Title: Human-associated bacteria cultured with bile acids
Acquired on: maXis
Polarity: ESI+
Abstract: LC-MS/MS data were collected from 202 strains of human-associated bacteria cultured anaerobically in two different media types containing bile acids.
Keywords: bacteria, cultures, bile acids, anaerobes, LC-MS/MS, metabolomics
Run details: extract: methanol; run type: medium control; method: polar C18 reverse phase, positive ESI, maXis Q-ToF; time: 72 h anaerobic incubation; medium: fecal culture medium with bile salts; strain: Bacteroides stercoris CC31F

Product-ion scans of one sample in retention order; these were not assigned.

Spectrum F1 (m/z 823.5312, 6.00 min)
(415.2770, 16); (431.2522, 46); (432.2500, 6); (433.2547, 8); (437.1946, 17); (437.2608, 64); (449.2567, 27); (450.2596, 17)
(467.2614, 47); (468.2747, 12); (523.3027, 6); (609.8790, 7); (627.8937, 23); (823.5396, 100)

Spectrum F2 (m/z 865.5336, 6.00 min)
(82.9452, 15); (112.0403, 10); (215.1799, 11); (380.1815, 11); (420.2592, 11); (431.2262, 9); (437.2688, 38); (473.2431, 100)
(474.2500, 39); (475.2288, 31); (475.2686, 13); (611.2100, 11); (770.2110, 9); (777.3843, 9)

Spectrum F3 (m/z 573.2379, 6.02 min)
(109.1012, 13); (110.0699, 12); (143.1194, 10); (187.1391, 9); (357.2755, 10); (433.8532, 9); (437.2675, 100); (438.2634, 46)
(454.9503, 13); (484.2410, 10); (487.1825, 10); (491.2135, 12); (505.2651, 13); (529.2275, 12)

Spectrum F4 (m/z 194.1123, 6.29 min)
(105.0681, 11); (107.0502, 100); (108.0537, 8); (135.0436, 95); (136.0485, 17); (192.1127, 8)

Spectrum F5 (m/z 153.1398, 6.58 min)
(82.0662, 7); (85.9454, 6); (96.0773, 12); (98.0601, 6); (98.0842, 7); (111.0897, 7); (123.0904, 6); (125.1088, 14)
(133.0761, 6); (153.1396, 100)

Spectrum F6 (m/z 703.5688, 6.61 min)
(80.9456, 6); (155.1776, 8); (158.9635, 12); (184.0729, 100); (185.0851, 11); (226.9555, 16); (294.8716, 6); (294.9401, 7)
(297.0107, 8); (362.9322, 12); (364.8719, 6); (401.0222, 7); (429.0050, 6); (644.5137, 6)

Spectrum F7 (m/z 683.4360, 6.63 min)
(184.8931, 15); (195.0959, 12); (216.9497, 9); (282.8151, 9); (311.3040, 11); (320.8654, 8); (355.1621, 9); (414.2770, 12)
(496.3100, 10); (500.1558, 11); (518.9466, 9); (521.1882, 10); (680.8949, 9); (683.4307, 100)

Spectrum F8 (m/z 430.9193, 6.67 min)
(90.9768, 100); (158.9653, 79); (180.9784, 6); (184.8678, 6); (226.9513, 70); (227.9540, 10); (248.1291, 9); (259.1565, 10)
(290.2421, 6); (304.9826, 6); (311.2859, 13); (373.2841, 7); (427.2272, 7); (429.3186, 45)

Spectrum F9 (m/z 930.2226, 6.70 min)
(200.9542, 25); (212.9545, 26); (221.0884, 24); (285.8473, 27); (320.8605, 49); (336.9231, 26); (388.8581, 26); (436.8816, 24)
(524.9114, 28); (569.2307, 27); (613.5729, 25); (865.5516, 25); (927.6183, 26); (930.2200, 100)

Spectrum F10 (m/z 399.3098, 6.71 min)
(79.0531, 12); (97.1017, 12); (137.1008, 8); (183.9296, 10); (184.0737, 9); (220.9931, 11); (264.2740, 12); (282.2298, 6)
(284.2637, 6); (287.1139, 6); (311.2972, 8); (357.1306, 8); (370.0888, 11); (399.3111, 100)

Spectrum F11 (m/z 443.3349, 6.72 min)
(117.0719, 8); (162.9073, 10); (238.1035, 8); (242.8502, 10); (252.9708, 9); (319.3035, 7); (332.1261, 5); (349.2734, 12)
(350.7840, 10); (352.8332, 8); (358.9946, 6); (389.2298, 8); (441.2276, 11); (443.3415, 100)

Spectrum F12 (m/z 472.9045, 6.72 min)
(130.0601, 14); (182.8940, 14); (184.8907, 10); (200.9511, 100); (202.9558, 10); (224.8031, 11); (269.8764, 14); (404.9659, 15)
(410.6813, 10); (455.2339, 16); (455.3802, 10); (456.2263, 11); (471.2211, 10); (471.3497, 10)

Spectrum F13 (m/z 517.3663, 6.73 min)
(125.0943, 52); (128.9489, 53); (169.0918, 49); (174.9500, 47); (184.8839, 52); (224.8963, 46); (225.0481, 52); (256.2655, 54)
(264.2684, 100); (284.2638, 75); (337.0754, 49); (343.2270, 55); (514.3884, 51); (515.5175, 47)

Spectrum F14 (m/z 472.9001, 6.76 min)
(95.0846, 11); (158.9646, 14); (196.1658, 11); (198.9641, 10); (200.9516, 100); (203.0035, 13); (262.8678, 9); (271.0052, 12)
(336.1989, 14); (394.0645, 12); (395.3434, 11); (432.3329, 15); (469.4723, 16); (471.3295, 13)

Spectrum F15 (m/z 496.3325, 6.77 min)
(90.9751, 36); (104.1071, 9); (158.9658, 32); (184.8913, 9); (226.9531, 100); (296.1298, 9); (323.1089, 8); (382.3428, 11)
(411.1901, 13); (453.2654, 20); (479.2475, 9); (481.6911, 17); (494.2829, 11); (496.3309, 48)

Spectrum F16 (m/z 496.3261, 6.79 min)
(90.9770, 77); (133.0886, 9); (158.9646, 81); (226.9531, 100); (265.7235, 13); (269.2583, 12); (276.2574, 9); (346.7913, 10)
(361.0189, 10); (385.1448, 9); (437.2104, 11); (448.4188, 11); (455.3159, 9); (496.3327, 53)

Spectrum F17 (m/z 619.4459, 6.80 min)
(269.9363, 6); (292.9302, 8); (309.9504, 8); (351.9637, 9); (393.9733, 27); (413.9752, 18); (415.9707, 12); (455.9904, 17)
(477.9844, 19); (495.9985, 6); (540.0060, 100); (541.0099, 7); (558.0190, 22); (619.4367, 36)

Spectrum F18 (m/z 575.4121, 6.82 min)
(131.0867, 9); (184.8821, 11); (186.8926, 11); (200.9528, 29); (220.9605, 9); (256.8989, 10); (307.1480, 11); (309.0624, 11)
(437.2753, 16); (437.3484, 13); (459.2967, 11); (518.4806, 11); (573.4837, 11); (575.4083, 100)

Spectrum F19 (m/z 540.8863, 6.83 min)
(81.0732, 5); (82.0664, 5); (90.9765, 13); (95.0859, 7); (200.9532, 67); (226.8766, 5); (252.2704, 12); (256.2633, 18)
(264.2680, 100); (265.2719, 39); (266.2729, 6); (282.2869, 8); (284.2974, 9); (311.2956, 5)

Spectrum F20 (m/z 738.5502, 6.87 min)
(136.0737, 7); (164.0115, 9); (181.0864, 6); (184.0717, 49); (185.0768, 7); (218.9318, 7); (226.9507, 19); (234.1607, 6)
(326.8025, 7); (336.9253, 7); (353.9377, 6); (559.4681, 7); (735.5018, 6); (738.5532, 100)

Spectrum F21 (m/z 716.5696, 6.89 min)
(174.9549, 27); (184.0714, 52); (200.9503, 29); (242.9403, 16); (264.2693, 100); (265.2743, 21); (310.9332, 25); (378.9156, 14)
(507.4752, 15); (518.4943, 40); (519.4957, 14); (536.4998, 19); (575.5228, 25); (577.5042, 16)

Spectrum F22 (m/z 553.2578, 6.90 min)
(158.9601, 6); (177.0083, 5); (264.2682, 21); (265.2757, 10); (296.2500, 9); (309.1377, 6); (347.7996, 7); (393.2501, 6)
(419.1757, 10); (505.2454, 7); (535.8452, 6); (550.6278, 94); (551.6304, 36); (553.2517, 100)

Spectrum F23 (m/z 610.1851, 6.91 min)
(83.0605, 34); (149.0476, 13); (200.9518, 100); (221.0838, 17); (239.0956, 25); (240.0949, 10); (266.9990, 11); (281.0487, 13)
(285.0090, 38); (299.0610, 20); (355.0693, 66); (356.0676, 16); (357.0671, 14); (418.9998, 13)

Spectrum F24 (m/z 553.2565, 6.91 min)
(242.9854, 4); (259.1924, 4); (264.2711, 9); (265.2699, 4); (282.2882, 5); (298.3480, 4); (300.3651, 4); (414.9642, 4)
(415.2910, 4); (419.1843, 6); (550.5758, 4); (550.6294, 46); (551.6313, 28); (553.2557, 100)

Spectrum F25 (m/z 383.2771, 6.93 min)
(80.9470, 9); (102.0899, 5); (108.0895, 8); (136.0736, 7); (174.0752, 10); (181.0467, 7); (202.9790, 5); (233.1625, 7)
(271.1938, 8); (293.9521, 6); (317.0951, 6); (337.2693, 5); (368.2303, 5); (383.2758, 100)

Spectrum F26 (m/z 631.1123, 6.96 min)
(90.9769, 43); (133.0876, 14); (226.9525, 100); (249.0349, 13); (291.9026, 12); (297.3005, 12); (333.9787, 12); (349.1680, 18)
(353.2716, 12); (355.1619, 14); (357.1596, 16); (377.2341, 14); (429.9709, 13); (629.4502, 14)

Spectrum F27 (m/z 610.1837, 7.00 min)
(147.0657, 17); (149.0454, 24); (167.0547, 15); (200.9521, 44); (221.0845, 27); (239.0948, 47); (267.0004, 20); (281.0540, 17)
(285.0093, 33); (299.0602, 40); (300.0618, 15); (355.0686, 100); (356.0720, 32); (357.0671, 12)

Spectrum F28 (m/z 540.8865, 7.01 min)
(90.9759, 5); (184.8908, 12); (200.9528, 100); (226.9526, 7); (256.2667, 57); (257.2699, 10); (264.2696, 30); (282.2796, 15)
(283.2674, 16); (284.2910, 16); (299.3071, 7); (311.2953, 39); (312.2988, 13); (336.9277, 6)

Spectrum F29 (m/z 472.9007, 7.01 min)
(90.9723, 16); (125.0730, 14); (158.9617, 7); (181.1125, 7); (200.9520, 100); (201.9545, 9); (213.0660, 8); (224.9740, 11)
(284.1064, 10); (327.1518, 6); (337.1518, 7); (403.2416, 8); (403.2832, 9); (471.3320, 62)

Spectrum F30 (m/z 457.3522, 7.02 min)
(110.0727, 4); (184.8906, 17); (185.8931, 9); (204.9350, 7); (206.9272, 5); (218.0687, 4); (252.8762, 13); (307.1545, 5)
(319.0586, 5); (389.2576, 5); (409.2444, 4); (439.3254, 6); (455.2773, 12); (457.3508, 100)

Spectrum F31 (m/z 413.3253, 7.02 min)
(90.9805, 10); (107.9642, 9); (171.0057, 10); (175.0714, 8); (190.9226, 7); (205.1568, 8); (284.1902, 9); (290.1340, 8)
(302.1499, 11); (344.2328, 11); (371.1613, 11); (398.2769, 9); (411.3248, 7); (413.3211, 100)
